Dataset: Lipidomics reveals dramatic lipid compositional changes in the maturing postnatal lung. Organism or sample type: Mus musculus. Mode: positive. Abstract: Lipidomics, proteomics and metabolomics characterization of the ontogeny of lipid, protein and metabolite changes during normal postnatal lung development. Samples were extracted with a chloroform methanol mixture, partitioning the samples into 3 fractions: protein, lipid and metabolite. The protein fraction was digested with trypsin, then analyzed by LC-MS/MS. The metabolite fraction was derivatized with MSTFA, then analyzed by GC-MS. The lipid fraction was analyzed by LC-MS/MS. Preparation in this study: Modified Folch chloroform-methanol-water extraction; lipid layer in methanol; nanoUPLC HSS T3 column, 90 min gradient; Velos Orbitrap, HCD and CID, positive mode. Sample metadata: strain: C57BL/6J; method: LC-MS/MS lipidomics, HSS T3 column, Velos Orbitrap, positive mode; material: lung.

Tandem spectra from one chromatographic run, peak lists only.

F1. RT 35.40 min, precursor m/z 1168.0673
112.0752|100.0  704.0663|84.3  576.0786|39.1  604.0735|10.3  676.0720|4.7

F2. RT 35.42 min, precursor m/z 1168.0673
704.0527|100.0  576.0970|21.0  604.1476|10.7  1151.1615|7.6  1150.0752|7.6

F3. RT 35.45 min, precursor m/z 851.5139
184.0720|100.0  286.9884|18.9  185.0755|12.3  124.9989|7.9

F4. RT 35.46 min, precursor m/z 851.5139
387.3573|100.0  833.5833|71.5  385.2490|36.0  764.6255|34.1  666.6038|30.1  792.6605|25.0  777.6593|20.1  184.0960|17.2  623.5036|16.6  697.5903|13.4  287.0132|12.6  311.2651|12.4  293.2367|12.4  791.5159|11.8  549.2051|10.3  295.3033|9.3  834.5768|8.9  763.7423|8.5  665.5272|8.1  539.1829|8.1  663.7397|7.2  710.6853|6.7

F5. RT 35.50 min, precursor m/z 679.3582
184.0214|100.0  661.7155|12.3  661.0834|11.7  185.0209|8.4  621.4839|5.0  367.3272|4.3

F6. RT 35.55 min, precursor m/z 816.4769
184.0721|100.0  195.0349|14.8  124.1114|10.1  816.4805|8.2  337.2711|6.5  196.1796|6.1  185.0755|5.8  116.9675|4.7  113.1067|4.5

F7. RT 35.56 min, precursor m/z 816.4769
196.0641|100.0  183.9888|58.5  337.2336|52.2  194.9558|40.1  798.6377|32.9  631.5885|31.0  461.2663|15.1  644.5826|8.0  196.8465|7.6  462.3508|6.3  479.3401|6.1  481.3047|6.0  797.5935|5.9  735.5173|4.4  643.5821|4.1  675.7018|4.0

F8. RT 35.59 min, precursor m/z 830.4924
645.4494|100.0  210.1646|33.5  771.5736|13.3  689.5933|12.6  812.5546|11.0  184.0182|8.2  756.5217|7.3  787.6310|4.3  770.8182|4.2  646.1968|4.0

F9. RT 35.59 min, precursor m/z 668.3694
623.3130|100.0  511.1873|32.1  510.1853|21.5  434.1544|19.4  435.1568|18.1  223.0501|17.8  455.1264|14.9  454.1225|14.5  224.0536|13.0  280.1159|12.6  622.3096|10.9  279.1123|9.6  433.1517|8.3  272.2074|6.3  281.1189|5.4  225.0551|5.3  147.1159|4.9  216.1448|4.9  215.1414|4.4  453.1212|4.1

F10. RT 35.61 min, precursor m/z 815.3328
194.9745|100.0  184.0237|54.1  643.5887|17.7  630.6235|17.2  437.1877|14.5  461.1853|13.0  438.2625|12.9  797.7198|12.8  796.6707|12.7  741.4891|8.3  359.2501|7.8  360.2563|7.6  629.6544|6.7  598.4861|4.3  755.5232|4.3  752.6012|4.1  185.0867|4.1

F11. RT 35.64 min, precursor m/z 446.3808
429.2683|100.0  430.1558|95.9  428.3249|55.8  411.4352|49.0  229.1523|42.9  257.1467|36.4  391.0932|16.5  401.2908|12.7  431.1521|10.8  386.3226|10.4  383.3975|6.9  221.1932|6.5  311.0804|6.2  169.0619|5.9  325.2815|4.5  412.7400|4.4  222.0768|4.3  404.1990|4.3  418.2886|4.2  358.2593|4.2

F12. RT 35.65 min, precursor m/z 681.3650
622.4711|100.0  621.6014|56.6  496.5565|40.3  663.6544|39.8  184.1167|23.5  583.5118|13.1  662.8035|11.2  482.3826|10.3  557.5750|9.3  495.5160|8.7  421.3145|7.8  483.5707|7.6  607.1843|7.3  623.3287|7.2  647.3911|7.0  633.8215|6.4  599.4229|5.9  533.1702|5.8  535.6712|5.7  549.3536|5.6  370.0695|5.4  485.5875|4.9

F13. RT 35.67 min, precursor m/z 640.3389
623.3407|100.0  622.4747|23.4  584.2749|14.6  583.5067|7.6  559.3152|5.4  577.4340|4.4  631.5510|4.3

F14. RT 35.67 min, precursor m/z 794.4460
184.0720|100.0  337.2717|20.7  120.9655|17.5  338.2743|15.9  458.2333|12.9  457.2306|12.4  611.4623|9.2  156.1377|5.4  435.2352|4.5  359.2526|4.4

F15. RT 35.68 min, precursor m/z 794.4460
776.4922|100.0  458.2297|65.5  457.2235|57.8  174.0396|54.4  735.4883|24.5  653.5816|21.7  184.0758|19.0  622.5417|16.1  777.6492|12.5  609.5140|9.9  360.2785|8.8  775.5621|8.8  794.4539|8.0  434.2670|6.7  759.4594|6.4  433.3445|6.3  720.3459|5.3  483.5662|5.0  435.2812|5.0  337.3292|4.6  611.5010|4.5

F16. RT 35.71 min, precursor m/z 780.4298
762.4092|100.0  595.4648|70.8  639.4822|43.0  184.1053|31.7  721.4855|31.3  361.2821|28.9  621.5773|16.0  160.1000|11.8  597.5839|9.4  720.6526|4.8  722.6421|4.2  640.3418|4.2

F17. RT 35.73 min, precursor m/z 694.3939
183.9932|100.0  621.2853|63.2  676.5001|44.7  622.2520|7.5

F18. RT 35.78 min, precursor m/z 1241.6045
621.3820|100.0  1223.8624|11.9  1226.7571|10.1  840.5688|7.6  521.4640|7.3  1221.3217|6.8  833.5481|6.7  835.7396|5.6  1167.6929|4.9  786.1221|4.5

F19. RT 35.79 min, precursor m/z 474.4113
418.2228|100.0  417.2323|16.8  457.3521|14.2  456.3383|13.7  362.2074|8.5  411.1828|5.4  361.2895|4.3  429.0802|4.2  433.2592|4.0

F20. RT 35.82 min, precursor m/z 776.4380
183.9596|100.0  758.6061|89.1  621.4054|31.4  635.5603|15.3  652.7017|15.3  716.4808|13.3  392.3021|10.4  591.5597|10.3  717.3557|9.0  759.6132|8.0  718.8724|6.6  689.4832|6.4  185.0089|6.0  687.4720|5.6  623.3994|5.3  686.3518|4.7  733.4235|4.5  364.3394|4.3  643.3667|4.1  385.2610|4.1

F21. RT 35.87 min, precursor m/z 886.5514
701.6108|100.0  827.3942|63.3  868.6185|59.2  626.4934|50.1  703.4548|32.0  632.1349|30.3  341.2251|23.8  600.2693|23.8  509.1872|23.5  856.4757|23.2  812.4034|22.5  337.3414|21.1  799.6000|21.1  630.2386|19.6  506.3082|19.4  643.3088|18.6  813.4817|18.4  850.8937|16.8  266.9490|16.4  483.1826|16.1  505.4802|15.9  785.7877|15.8

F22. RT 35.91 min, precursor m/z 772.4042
183.9710|100.0  754.5675|50.8  713.5460|25.0  518.4250|8.6  337.2684|8.1  496.3542|7.3  388.2822|7.1  674.5034|6.4  631.5831|6.3  338.2178|6.2  589.4857|6.1  600.4092|5.3  755.6248|4.8

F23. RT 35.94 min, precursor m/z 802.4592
183.9816|100.0  182.0378|99.4  784.4629|57.0  617.4489|18.8  661.5555|17.9  742.5251|12.9  743.4849|11.9  644.3160|10.3  759.4854|9.6  385.3502|7.1  386.2347|6.5  185.0077|6.3  744.6179|4.3

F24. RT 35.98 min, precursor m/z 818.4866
482.2209|100.0  481.2411|96.0  457.2194|73.8  458.2974|60.3  800.5366|37.9  633.6167|30.1  183.9871|16.5  480.3300|13.6  479.2626|9.4  718.5785|9.1  196.0868|8.9  459.2653|7.6  197.2053|6.8  759.6101|6.6  383.2874|6.5  801.5297|5.7  463.2806|5.7  384.3724|5.3  337.3071|4.7  360.3016|4.4  440.2908|4.4  678.4932|4.4

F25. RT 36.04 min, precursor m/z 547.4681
237.2495|100.0  263.1729|99.2  319.2598|98.4  211.1917|79.6  473.4668|43.6  529.4623|33.8  149.1287|31.0  219.2425|30.0  135.0573|29.8  163.0847|29.0  121.0943|26.0  530.4504|25.8  245.2455|23.8  291.2009|22.5  175.1501|20.8  491.4904|19.4  285.3156|18.6  311.2887|17.8  161.1576|17.2  137.1639|16.3  293.3073|14.3  339.2805|14.3

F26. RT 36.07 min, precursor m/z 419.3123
275.0646|100.0  127.0258|88.5  293.0923|62.8  85.0968|31.5  141.0391|20.7  71.0849|19.9  261.1492|19.3  113.1351|18.2  289.0298|14.8  279.1055|14.1  401.3570|13.3  148.9040|5.9

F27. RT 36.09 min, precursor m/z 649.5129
184.0721|100.0  185.0757|29.6  186.0763|14.7

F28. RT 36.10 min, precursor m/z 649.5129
184.0099|100.0  185.0080|32.9  185.9998|16.1  631.4933|15.4

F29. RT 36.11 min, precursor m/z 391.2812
148.9967|100.0  279.1138|91.4  113.0998|35.4  261.0413|22.2  167.0005|20.6  373.2855|4.6

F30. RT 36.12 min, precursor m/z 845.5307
184.0720|100.0  845.5217|13.5  185.0757|11.2  363.2860|9.0  673.5175|7.0  662.4741|6.2  387.2894|4.4  385.2703|4.1

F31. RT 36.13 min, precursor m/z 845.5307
827.5668|100.0  660.5652|65.7  363.2183|64.2  673.6600|64.0  385.3254|29.4  786.6061|23.1  508.3016|21.0  184.0920|17.2  387.3154|13.4  225.1514|12.7  753.5127|12.2  361.3264|11.4  747.6136|11.1  599.5319|10.9  828.5039|10.0  785.5657|9.8  691.5533|9.0  483.2889|8.8  809.5144|8.6  509.2649|8.5  503.2393|8.0  787.6417|7.5

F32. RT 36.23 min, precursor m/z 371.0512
328.9435|100.0  355.0492|80.6  353.0418|32.8  194.9763|21.7  259.1423|19.8  310.9883|14.4  294.9525|12.2  241.0666|10.8  128.9731|8.3  203.1194|5.6  146.9573|5.6  268.8287|5.1  354.0279|5.0  329.9028|4.1

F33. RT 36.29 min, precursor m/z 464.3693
184.0727|100.0  124.9991|93.7  149.0234|69.6  446.4340|61.3  446.3663|41.6  100.1119|40.2  370.4358|39.1  304.7761|29.2  349.6882|27.8  106.8919|27.4  104.9102|24.6  104.9066|23.2

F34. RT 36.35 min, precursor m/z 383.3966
365.2506|100.0  338.3790|76.1  247.2443|47.4  366.1409|40.3  301.2884|20.8  253.1989|20.6  175.1473|19.2  273.1863|19.2  287.2513|18.0  271.2452|15.9  313.3202|13.7  135.1239|12.7  219.1530|12.1  149.0781|11.6  323.3744|11.1  257.1591|11.1  165.1505|10.8  295.2763|10.5  243.2040|9.9  217.1826|9.8  337.2494|9.7  296.2973|9.3

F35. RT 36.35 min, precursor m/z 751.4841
184.0722|100.0  313.2720|22.9  359.2561|16.0  185.0757|12.5  285.2197|11.3  267.2093|10.6

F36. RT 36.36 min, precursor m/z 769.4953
184.0721|100.0  359.2559|56.2  313.2714|54.4  285.2190|33.5  267.2094|19.6  305.9780|17.3  185.0756|10.9  341.2442|9.5  106.8914|5.3  201.1634|5.1  628.5475|4.6  404.1136|4.4  107.0845|4.3  414.2531|4.3

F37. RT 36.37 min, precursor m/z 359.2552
359.2587|100.0  119.0849|22.1  131.0847|21.7  93.0694|21.4  129.0539|20.6  91.0538|18.8  95.0851|17.7  107.0849|16.4  105.0694|16.0  145.1002|15.1  133.1006|14.9  117.0692|12.6  121.1006|12.5  267.2091|12.1  159.1158|11.5  201.1622|11.4  147.1160|9.8  285.2197|9.5  173.1315|8.6  109.1006|8.4  135.1162|8.1  185.1313|7.8

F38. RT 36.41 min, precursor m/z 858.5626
673.4955|100.0  672.5204|14.9  671.5897|11.6

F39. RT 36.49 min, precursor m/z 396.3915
378.3899|100.0  379.2584|85.1  284.1479|44.6  337.1833|34.7  354.2184|27.0  268.0580|26.9  351.2390|26.6  123.0510|21.4  338.3096|19.0  152.1264|14.0  386.7861|12.0  361.1393|11.5  283.1451|11.0  306.2297|10.9  297.2004|10.9  364.2176|10.4  217.1757|10.4  254.1428|10.2  223.0883|9.8  333.2218|9.6  278.2209|9.5  319.1652|9.3

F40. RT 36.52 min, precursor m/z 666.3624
621.3065|100.0  509.1821|42.2  453.1204|11.1  279.1129|10.3  565.2441|10.0  335.1750|8.9  433.1515|8.3  271.2041|7.1  184.0723|5.7  223.0506|5.5

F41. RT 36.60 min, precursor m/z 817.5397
219.1729|100.0  184.0722|26.5  163.1107|24.0  339.2874|10.9  459.2457|9.7  479.2135|8.6  381.2379|7.0  120.9654|6.5  359.2561|4.9  481.2299|4.6

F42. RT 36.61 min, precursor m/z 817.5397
632.3080|100.0  576.2366|74.8  479.2041|27.0  459.2648|20.5  688.3823|19.5  219.1285|9.0  799.4799|8.0  481.2483|7.2

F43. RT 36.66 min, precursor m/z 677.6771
339.2808|100.0  184.0306|72.9  340.3164|57.2  338.3018|48.7  659.6285|11.8  323.3485|7.2  619.5457|6.4  660.4969|6.4  618.5196|5.8

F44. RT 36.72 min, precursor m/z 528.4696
511.3210|100.0  510.4689|85.2  465.3291|62.1  470.3506|47.7  483.3551|28.9  387.2791|26.4  469.0704|19.2  353.3166|15.9  467.9932|15.4  415.2767|11.3  442.1143|11.1  492.5262|11.1  249.1583|10.6  452.3283|10.6  520.4268|10.3  456.2872|10.3  203.1813|9.3  441.2542|9.2  493.3369|9.0  440.4432|8.5  442.9070|7.6  482.4168|7.0

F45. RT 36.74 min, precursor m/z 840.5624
655.5489|100.0  840.5692|34.4  822.6643|30.6  359.2581|24.1  339.3196|22.4  623.5197|12.5  184.0296|8.0  656.5681|6.0  337.2868|5.4  463.2870|5.2  777.3477|5.1  486.2526|4.7  464.4236|4.6  766.5800|4.5  781.6492|4.3  780.4438|4.0

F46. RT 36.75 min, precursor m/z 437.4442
392.2652|100.0  419.3238|45.2  377.3433|44.5  420.3538|23.1  391.3547|21.8  401.4491|14.7  323.0649|11.4  324.9245|10.8  151.1561|10.8  165.1478|8.9  193.1608|8.7  100.0846|6.8  137.0802|6.6  111.1430|6.1  338.3505|5.6  123.1408|5.2  266.1507|5.2  153.1827|4.9  393.2191|4.2  193.7953|4.2  284.0828|4.0

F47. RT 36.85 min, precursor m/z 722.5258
496.2978|100.0  468.2894|60.7  183.9668|35.0  478.3061|11.1  663.4180|9.3  450.2978|7.4  704.5720|4.6

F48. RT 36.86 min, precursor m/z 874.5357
689.6205|100.0  856.6361|26.1  184.0450|13.7  575.4958|10.5  789.6614|7.8  787.5380|7.6  577.6479|6.4  815.4302|6.2  844.7302|6.1  470.2904|5.7  590.2277|4.8  857.6006|4.5  716.5474|4.2

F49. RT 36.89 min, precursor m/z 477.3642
459.3665|100.0  460.2875|37.7  417.3099|37.1  419.3052|34.1  414.4459|18.8  420.2973|15.7  431.4146|15.1  421.2033|14.9  341.2229|13.7  403.3009|13.5  409.2920|10.7  154.9632|10.4  432.4662|10.2  433.1626|9.8  378.2586|9.5  231.0372|9.5  396.0126|9.0  171.1441|8.9  435.4682|8.3  181.0284|7.7  380.4322|7.6  434.4767|7.4

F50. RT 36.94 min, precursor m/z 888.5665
509.2000|100.0  184.0721|66.0  487.2154|62.3  527.2102|34.4  505.2299|26.6  198.9730|13.7  176.9898|8.9  485.2097|6.6  801.5208|6.5  221.7445|5.5  95.0854|5.4  505.0396|5.4  443.8201|5.3  214.9729|5.3  271.3235|5.2  477.7275|4.9

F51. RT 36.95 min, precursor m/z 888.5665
509.2090|100.0  487.2555|54.3  852.6869|25.4  671.5293|24.6  815.6031|22.7  870.6019|22.3  527.2699|17.0  829.6130|16.2  703.3794|13.0  511.2750|12.2  485.2817|8.9  871.6080|8.2  830.5553|8.1  361.2385|7.6  814.3812|6.7  853.7333|6.0  539.4006|5.7  793.0337|5.4  717.4670|5.3  790.5684|4.2

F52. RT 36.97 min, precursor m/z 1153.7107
845.6263|100.0  1135.8011|70.2  503.6664|49.7  672.5685|44.3  846.5667|43.7  682.8181|43.6  1123.7185|41.8  504.8004|41.5  918.4211|36.3  880.5000|32.2  1089.6199|31.9  897.3098|29.8  827.9353|29.2  684.6742|26.1  1073.3125|24.6  1027.8013|24.1  893.7554|23.2  770.4556|23.1  1136.6033|23.1  844.6152|22.6  801.1843|22.0  877.5200|21.2

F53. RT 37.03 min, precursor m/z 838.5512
653.5944|100.0  621.5907|24.5  820.5520|22.6  779.6259|16.7  184.0760|7.5  654.5654|4.5

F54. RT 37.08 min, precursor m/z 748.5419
183.9868|100.0  522.3258|44.6  494.3446|28.1  730.6409|26.8  364.2640|20.0  688.4258|17.2  496.3797|15.9  504.3476|14.6  476.2935|10.3  689.4763|6.9  607.5873|6.1  385.3031|5.6  748.5493|5.3  450.4056|5.0  548.3018|4.8  184.8307|4.8  520.3289|4.7  731.5726|4.3

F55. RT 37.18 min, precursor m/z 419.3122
275.0880|100.0  127.0827|67.2  293.1101|28.8  85.1107|21.6  261.0547|19.4  289.0711|18.3  141.1028|10.8  71.0956|9.9  113.0923|8.2  149.0021|6.1  279.1093|5.2

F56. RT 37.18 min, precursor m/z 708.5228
184.0720|100.0  185.0757|23.6  186.0760|10.1

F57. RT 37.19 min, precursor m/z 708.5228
650.4607|100.0  184.0657|21.9  567.5382|11.3  185.0002|7.3  690.5980|5.4  663.5408|4.5

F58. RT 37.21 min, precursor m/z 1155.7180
1137.6825|100.0  1111.5804|55.3  863.7460|29.5  1096.5232|20.3  659.9471|19.9  521.6862|19.2  1103.8108|19.1  1014.2115|18.2  720.9492|18.2  982.6677|18.0  673.5409|16.9  743.2129|14.8  1150.2434|13.2  792.3037|12.2  266.2174|11.8  544.2064|11.8  862.9537|11.5  869.3905|10.9  663.6589|10.4  931.5110|9.8  675.5349|9.8  1093.5983|9.1

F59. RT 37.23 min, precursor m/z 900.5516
813.4379|100.0  485.2000|29.9  184.0722|16.6  572.2172|9.8  509.1982|9.1  286.9891|8.0

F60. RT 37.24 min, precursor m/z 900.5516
813.4655|100.0  814.5389|30.2  572.2776|10.9  286.9195|6.7  883.5972|5.3  739.4406|4.8  882.6292|4.6  715.6862|4.2
